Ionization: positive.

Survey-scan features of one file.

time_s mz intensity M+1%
91 84.959 1.1e6 -
91 186.923 2.5e5 -
91 298.043 1.2e5 11
91 238.885 1.2e5 -
91 232.929 1.1e5 -
91 279.094 7.8e4 -
92 214.091 7.5e4 -
100 173.078 9.9e4 6
104 143.998 1.3e5 3
109 125.987 1.5e5 -
114 120.083 2.8e6 12
114 103.055 7.6e5 6
114 166.086 5.7e5 8
114 95.049 8.0e4 5
114 118.066 7.7e4 -
114 250.038 7.5e4 11
116 320.096 2.5e5 10
118 488.236 7.8e4 19
121 214.918 1.1e6 -
121 84.959 1.1e6 -
121 186.922 2.1e5 -
121 344.877 2.0e5 -
121 232.928 1.1e5 -
121 298.043 9.2e4 -
126 172.073 6.5e5 -
126 128.046 1.5e5 -
127 217.104 7.1e5 6
128 230.141 8.1e4 12
128 384.116 9.8e4 13
131 267.169 1.6e5 12
133 232.154 1.8e5 9
133 315.147 1.1e5 21
133 297.169 7.0e4 28
134 365.213 2.2e5 32
137 125.986 1.6e5 -
138 261.130 2.5e5 9
140 188.071 2.3e6 10
140 146.060 4.1e5 7
140 144.081 2.2e5 8
140 118.065 2.1e5 6
